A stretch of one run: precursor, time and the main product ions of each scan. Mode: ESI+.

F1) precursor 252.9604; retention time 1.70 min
m/z (Th): 98.010, 140.959, 146.958, 176.937, 183.911, 188.087, 196.932, 198.930, 199.935, 201.924, 210.946, 216.936, 217.950, 219.926, 234.943, 234.984, 235.944, 252.957
Rel. Int.: 22, 24, 40, 29, 42, 27, 23, 52, 58, 40, 23, 100, 34, 27, 77, 41, 56, 29

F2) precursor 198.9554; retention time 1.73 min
m/z (Th): 87.943, 104.947, 116.975, 120.947, 120.967, 126.037, 131.019, 134.939, 134.960, 138.944, 138.962, 139.951, 140.956, 148.065, 156.961, 157.082, 157.966, 174.973
Rel. Int.: 15, 17, 16, 22, 24, 17, 19, 15, 19, 32, 20, 17, 21, 23, 100, 20, 20, 43

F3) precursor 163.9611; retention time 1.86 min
m/z (Th): 89.924, 91.056, 97.955, 115.970, 121.059, 126.971, 127.971, 130.060, 133.977
Rel. Int.: 6, 40, 36, 100, 40, 77, 35, 29, 44

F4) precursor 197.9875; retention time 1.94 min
m/z (Th): 105.955, 111.036, 116.927, 120.953, 121.954, 124.054, 126.969, 128.961, 133.106, 134.943, 138.953, 140.946, 140.969, 158.969, 162.967, 166.971, 174.972, 175.977
Rel. Int.: 33, 33, 71, 85, 40, 38, 44, 46, 41, 44, 68, 38, 35, 38, 38, 37, 100, 39

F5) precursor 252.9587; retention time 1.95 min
m/z (Th): 88.986, 102.970, 105.069, 109.029, 134.905, 160.900, 168.985, 172.946, 180.906, 182.976, 198.930, 200.904, 200.940, 216.946, 217.941, 234.950, 235.945, 236.947
Rel. Int.: 40, 34, 41, 50, 29, 42, 36, 35, 39, 31, 81, 32, 38, 98, 38, 100, 32, 32

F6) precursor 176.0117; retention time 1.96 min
m/z (Th): 96.936, 106.961, 106.992, 111.962, 120.951, 122.915, 122.953, 124.947, 124.976, 133.980, 134.076, 138.958, 140.959, 144.081, 156.962, 158.966, 159.077, 166.952
Rel. Int.: 46, 46, 51, 65, 81, 46, 64, 44, 51, 42, 47, 100, 45, 52, 70, 73, 41, 44

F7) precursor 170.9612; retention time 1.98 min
m/z (Th): 116.929, 118.925, 124.976, 134.944, 138.962, 152.948, 156.955
Rel. Int.: 84, 50, 52, 69, 35, 100, 34

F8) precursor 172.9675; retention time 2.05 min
m/z (Th): 97.959, 116.932, 118.936, 118.951, 120.954, 134.941, 138.957, 142.984, 152.951, 156.959
Rel. Int.: 25, 31, 24, 30, 50, 63, 79, 35, 20, 100

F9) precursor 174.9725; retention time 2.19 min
m/z (Th): 88.911, 106.990, 110.998, 115.084, 115.963, 116.062, 116.975, 119.969, 120.952, 124.973, 138.951, 140.955, 141.965, 154.949, 154.991, 156.961, 170.959, 174.972
Rel. Int.: 36, 55, 28, 27, 34, 33, 54, 40, 26, 28, 61, 34, 39, 34, 28, 53, 28, 100

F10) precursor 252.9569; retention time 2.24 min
m/z (Th): 100.994, 113.938, 116.969, 120.959, 134.944, 138.965, 143.044, 152.957, 154.071, 178.920, 181.174, 183.914, 198.930, 216.935, 217.096, 234.948, 235.953, 247.026
Rel. Int.: 33, 25, 22, 24, 35, 24, 40, 38, 29, 28, 35, 38, 57, 100, 26, 67, 35, 24

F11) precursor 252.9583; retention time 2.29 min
m/z (Th): 84.104, 130.001, 136.933, 152.865, 180.920, 182.979, 186.931, 196.920, 198.930, 199.915, 200.929, 216.939, 217.929, 222.944, 229.018, 234.949, 236.960, 252.962
Rel. Int.: 35, 43, 42, 32, 70, 30, 36, 46, 100, 21, 35, 99, 31, 28, 42, 83, 45, 32

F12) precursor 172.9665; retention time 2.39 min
m/z (Th): 104.005, 110.010, 116.932, 116.974, 117.931, 125.992, 134.937, 134.965, 135.959, 135.991, 136.070, 138.948, 146.083, 156.920, 156.958, 157.037, 159.104, 170.957
Rel. Int.: 29, 40, 20, 32, 29, 42, 33, 36, 38, 29, 36, 100, 36, 30, 84, 12, 28, 24

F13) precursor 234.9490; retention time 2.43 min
m/z (Th): 101.948, 128.920, 133.961, 138.967, 152.971, 160.877, 172.935, 178.936, 188.065, 196.935, 198.930, 199.915, 200.918, 206.927, 208.927, 216.939, 222.938, 234.949
Rel. Int.: 39, 39, 39, 42, 31, 37, 43, 76, 33, 36, 40, 42, 34, 29, 39, 33, 32, 100

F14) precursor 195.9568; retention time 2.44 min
m/z (Th): 67.955, 116.930, 131.953, 134.940, 138.951, 148.950, 156.965, 160.965, 161.992, 163.959, 168.964, 174.974, 176.979
Rel. Int.: 34, 28, 23, 58, 100, 43, 26, 21, 20, 23, 22, 28, 36

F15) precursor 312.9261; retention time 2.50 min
m/z (Th): 147.116, 207.875, 209.100, 215.907, 218.906, 225.917, 252.888, 253.886, 261.938, 270.037, 270.312, 270.918, 273.884, 276.909, 279.919, 281.890, 286.905, 306.918
Rel. Int.: 27, 35, 29, 37, 28, 29, 37, 27, 40, 37, 29, 32, 30, 100, 30, 38, 39, 31

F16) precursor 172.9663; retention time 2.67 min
m/z (Th): 116.932, 118.933, 119.127, 120.951, 128.018, 128.061, 134.941, 138.953, 151.848, 155.016, 156.959, 157.002
Rel. Int.: 27, 16, 7, 21, 17, 20, 27, 36, 31, 14, 100, 20

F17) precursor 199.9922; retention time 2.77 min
m/z (Th): 101.964, 116.932, 119.112, 120.951, 121.952, 123.959, 138.950, 152.949, 156.966, 158.959, 160.957, 170.923, 174.969, 174.986, 176.971, 177.976, 197.952
Rel. Int.: 20, 30, 4, 32, 24, 30, 100, 24, 27, 26, 26, 10, 70, 35, 14, 8, 33

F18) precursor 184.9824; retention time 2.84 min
m/z (Th): 88.950, 98.963, 100.898, 104.960, 106.960, 107.970, 115.048, 116.971, 117.962, 120.952, 126.965, 134.941, 135.947, 136.940, 142.987, 145.951, 156.964, 174.984
Rel. Int.: 32, 38, 34, 39, 42, 30, 33, 100, 36, 65, 58, 42, 37, 30, 46, 37, 50, 39

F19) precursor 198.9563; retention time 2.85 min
m/z (Th): 116.977, 120.955, 122.944, 134.940, 137.958, 138.952, 140.958, 156.960, 157.967, 158.951, 158.969, 166.954, 167.879, 174.972, 175.986, 176.974
Rel. Int.: 15, 28, 21, 33, 13, 90, 28, 100, 18, 23, 19, 20, 15, 22, 65, 24

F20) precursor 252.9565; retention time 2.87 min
m/z (Th): 105.067, 136.900, 136.945, 138.957, 139.014, 158.976, 165.889, 166.792, 179.909, 183.906, 198.929, 199.932, 206.944, 216.938, 234.953, 236.947, 239.935, 252.955
Rel. Int.: 54, 37, 39, 32, 40, 40, 32, 28, 46, 29, 100, 32, 43, 70, 75, 30, 38, 30

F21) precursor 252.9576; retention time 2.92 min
m/z (Th): 116.928, 136.994, 145.910, 150.900, 164.926, 170.962, 181.912, 194.906, 198.930, 198.996, 200.924, 203.931, 215.162, 216.939, 228.859, 234.940, 235.968, 236.939
Rel. Int.: 28, 23, 25, 24, 28, 30, 31, 28, 72, 27, 28, 28, 28, 100, 26, 72, 25, 26

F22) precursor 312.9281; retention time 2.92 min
m/z (Th): 113.962, 136.919, 146.098, 162.890, 194.923, 208.956, 224.910, 241.897, 245.895, 252.139, 257.033, 258.893, 260.908, 261.040, 276.907, 286.895, 290.894, 291.305
Rel. Int.: 30, 39, 43, 44, 43, 48, 34, 43, 39, 41, 35, 100, 35, 43, 36, 32, 33, 42

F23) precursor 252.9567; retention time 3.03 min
m/z (Th): 131.998, 134.942, 138.968, 156.971, 162.933, 178.914, 198.926, 199.920, 200.922, 212.916, 216.931, 217.922, 218.938, 234.951, 235.959, 236.950, 237.867, 249.016
Rel. Int.: 26, 24, 21, 24, 20, 24, 100, 21, 28, 26, 19, 18, 24, 43, 18, 48, 18, 19

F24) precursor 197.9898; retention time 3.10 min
m/z (Th): 87.936, 106.989, 116.930, 120.934, 122.943, 138.949, 139.844, 140.961, 141.183, 155.974, 156.962, 158.979, 170.962, 171.848, 174.970, 192.872
Rel. Int.: 28, 31, 20, 22, 23, 100, 11, 32, 10, 24, 92, 17, 20, 11, 34, 22

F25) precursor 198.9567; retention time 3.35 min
m/z (Th): 101.946, 101.960, 106.990, 107.992, 110.009, 111.086, 138.950, 140.959, 151.030, 152.953, 154.016, 156.963, 157.959, 158.969, 168.834, 174.972, 176.989, 185.963
Rel. Int.: 24, 17, 33, 17, 17, 23, 57, 31, 20, 19, 21, 100, 22, 19, 17, 19, 25, 18

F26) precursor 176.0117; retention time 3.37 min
m/z (Th): 109.999, 116.064, 116.932, 116.977, 121.939, 122.948, 124.969, 128.949, 130.844, 130.958, 133.979, 135.011, 138.951, 140.947, 142.986, 156.967, 158.976
Rel. Int.: 24, 20, 21, 33, 24, 19, 26, 19, 16, 29, 28, 19, 100, 26, 32, 26, 18

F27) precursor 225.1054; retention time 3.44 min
m/z (Th): 98.960, 101.959, 104.934, 104.961, 119.057, 121.952, 138.964, 138.997, 140.976, 149.096, 153.967, 156.967, 160.909, 166.068, 174.959, 174.985, 184.968, 194.939
Rel. Int.: 33, 31, 35, 30, 43, 42, 32, 43, 48, 45, 50, 49, 33, 42, 31, 39, 100, 31

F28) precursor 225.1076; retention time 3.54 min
m/z (Th): 100.954, 115.090, 116.935, 116.981, 117.930, 120.923, 125.058, 128.907, 133.101, 138.963, 140.961, 145.912, 156.976, 158.969, 166.958, 180.008, 182.941, 185.969
Rel. Int.: 25, 22, 34, 29, 26, 24, 22, 25, 23, 29, 22, 23, 100, 25, 46, 23, 42, 25

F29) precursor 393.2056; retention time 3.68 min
m/z (Th): 149.028, 153.022, 180.184, 221.082, 227.100, 229.169, 238.918, 271.931, 295.197, 300.905, 303.899, 306.897, 337.899, 355.881, 385.307, 390.796, 391.233, 393.209
Rel. Int.: 8, 9, 7, 6, 6, 6, 8, 11, 6, 8, 6, 11, 6, 7, 8, 8, 8, 100

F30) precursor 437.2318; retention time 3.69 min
m/z (Th): 233.906, 241.160, 288.867, 307.857, 316.862, 323.150, 334.847, 334.873, 346.908, 356.794, 361.876, 370.925, 371.109, 378.879, 379.034, 418.267, 435.215, 437.232
Rel. Int.: 20, 20, 17, 16, 18, 17, 17, 17, 15, 20, 23, 16, 16, 16, 19, 15, 15, 100

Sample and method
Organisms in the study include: Acropora, Porites
MS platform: maXis
Sample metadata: transect sample: C; method: maXis qTOF positive mode; setting: Flint island; extract: 70% methanol; material: coral or algae tissue disc
Project: Southern Line Islands Coral Interactions metabolome
